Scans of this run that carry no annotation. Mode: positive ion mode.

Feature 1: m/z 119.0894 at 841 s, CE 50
strong (>30%): 73.084
medium (5-30%): 41.559 45.694 49.050 58.617 109.173

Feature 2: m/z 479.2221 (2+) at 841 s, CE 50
strong (>30%): 228.417
weak (<5%): 217.657

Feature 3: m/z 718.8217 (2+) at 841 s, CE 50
strong (>30%): 228.398 228.432
medium (5-30%): 201.560 446.085 501.133 757.961

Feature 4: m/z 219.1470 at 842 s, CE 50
strong (>30%): 84.081 85.084
medium (5-30%): 202.127
weak (<5%): 56.049 130.106

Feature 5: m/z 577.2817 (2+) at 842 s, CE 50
strong (>30%): 129.102 130.087 147.113 173.128 228.411 262.140 377.168
medium (5-30%): 203.319 244.131 245.113 340.256 577.280

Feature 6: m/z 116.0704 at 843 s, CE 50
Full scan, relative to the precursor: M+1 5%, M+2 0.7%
strong (>30%): 70.065
medium (5-30%): 116.070

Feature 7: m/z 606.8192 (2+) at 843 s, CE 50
strong (>30%): 228.423
medium (5-30%): 130.087 136.476 143.081 197.254 316.305 388.222 715.455 743.959 797.421 943.908

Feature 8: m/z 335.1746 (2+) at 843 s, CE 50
strong (>30%): 86.060 228.410
medium (5-30%): 74.116 84.044 106.448 114.606 209.093 228.441 511.868 604.518

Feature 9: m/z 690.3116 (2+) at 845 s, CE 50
strong (>30%): 187.108 228.417
medium (5-30%): 175.149 220.847 399.668 454.231 628.273 728.320 947.006

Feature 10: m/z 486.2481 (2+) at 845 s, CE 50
strong (>30%): 228.417
medium (5-30%): 129.102 331.210 364.705
weak (<5%): 145.583 156.421 530.521 703.945

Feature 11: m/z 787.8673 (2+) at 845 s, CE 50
strong (>30%): 228.417 787.868
medium (5-30%): 155.505 228.263 228.359 228.478

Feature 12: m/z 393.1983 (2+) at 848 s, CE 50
strong (>30%): 84.081 228.426
medium (5-30%): 86.060 129.102 130.086 147.113 153.066 180.677 195.076 228.395 370.185 515.236 568.249 611.288

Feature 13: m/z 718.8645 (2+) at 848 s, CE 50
strong (>30%): 228.417 718.863
medium (5-30%): 171.077 187.107 357.176 553.039 625.301 797.429 1070.984

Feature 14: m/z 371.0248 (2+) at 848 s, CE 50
strong (>30%): 88.039 228.405 228.436
medium (5-30%): 81.403 84.081 186.016 191.616 414.182 621.254

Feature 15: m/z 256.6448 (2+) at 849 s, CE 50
strong (>30%): 84.081 98.096 110.071
medium (5-30%): 70.065 83.060 86.096 98.060 129.103 130.086 139.086 178.134 211.144 223.149 228.418

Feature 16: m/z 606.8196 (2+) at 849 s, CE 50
strong (>30%): 228.418
medium (5-30%): 129.102 130.086 143.081 171.076 797.414 825.429 827.765

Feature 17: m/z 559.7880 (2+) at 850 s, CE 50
strong (>30%): 228.428 559.788
medium (5-30%): 139.179 141.000 142.025 169.107 367.873 606.681

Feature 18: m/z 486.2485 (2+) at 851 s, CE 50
strong (>30%): 228.417
medium (5-30%): 114.485 129.102 173.056 364.709 910.097

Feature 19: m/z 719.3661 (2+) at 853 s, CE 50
strong (>30%): 187.107 719.365
medium (5-30%): 171.077 228.405 228.429 244.129 357.178 625.305 625.802 633.815 683.852 710.871 1063.522 1250.603

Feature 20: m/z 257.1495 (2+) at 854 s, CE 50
strong (>30%): 70.065 84.081 98.060 98.096 228.428
medium (5-30%): 110.071 112.075 112.112 126.055 129.102 139.086 223.144 228.395 240.171

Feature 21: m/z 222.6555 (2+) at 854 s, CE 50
strong (>30%): 70.065 228.417
medium (5-30%): 60.056 71.049 82.065 86.096 112.087 116.070 175.119 206.079 228.391
weak (<5%): 71.068 158.092 159.931

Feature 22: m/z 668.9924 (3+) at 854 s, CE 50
strong (>30%): 228.418 647.656
medium (5-30%): 171.078 187.107 329.291 633.095 647.994 770.399 1246.964 1471.073 1667.196

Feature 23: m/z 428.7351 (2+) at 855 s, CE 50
strong (>30%): 129.102 228.410
medium (5-30%): 101.071 146.125 182.717 256.070 306.753 331.210 364.707 446.236 455.630 502.276 631.359 638.340

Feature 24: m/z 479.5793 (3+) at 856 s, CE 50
strong (>30%): 228.406 228.437
medium (5-30%): 156.979 219.515 301.404

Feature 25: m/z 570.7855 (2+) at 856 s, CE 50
strong (>30%): 127.087 129.102 228.419
medium (5-30%): 206.149 228.442 231.180 276.067 497.983

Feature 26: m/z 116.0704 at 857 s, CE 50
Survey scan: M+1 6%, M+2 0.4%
strong (>30%): 70.065
medium (5-30%): 116.070

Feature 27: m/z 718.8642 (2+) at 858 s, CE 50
strong (>30%): 718.865
medium (5-30%): 171.076 187.108 197.102 228.396 228.426 357.177 625.297 625.800 683.343 683.849 1035.529 1063.522 1249.609

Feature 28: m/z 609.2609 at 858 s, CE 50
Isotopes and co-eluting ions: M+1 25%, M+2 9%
strong (>30%): 228.417
medium (5-30%): 70.065 74.533 84.081 98.706 125.192 336.390

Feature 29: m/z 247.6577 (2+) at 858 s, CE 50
strong (>30%): 84.081
medium (5-30%): 56.049 70.065 72.081 74.060 110.071 129.102 130.086 147.113 228.417
weak (<5%): 74.878 85.084 95.009 172.085

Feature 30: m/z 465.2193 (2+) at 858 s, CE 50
strong (>30%): 143.081 171.077 228.405 228.459
medium (5-30%): 211.611 419.561 487.040

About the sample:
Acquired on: Thermo Orbitrap Exploris 240
Run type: pooled QC
This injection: material: Bacterial cells
Project: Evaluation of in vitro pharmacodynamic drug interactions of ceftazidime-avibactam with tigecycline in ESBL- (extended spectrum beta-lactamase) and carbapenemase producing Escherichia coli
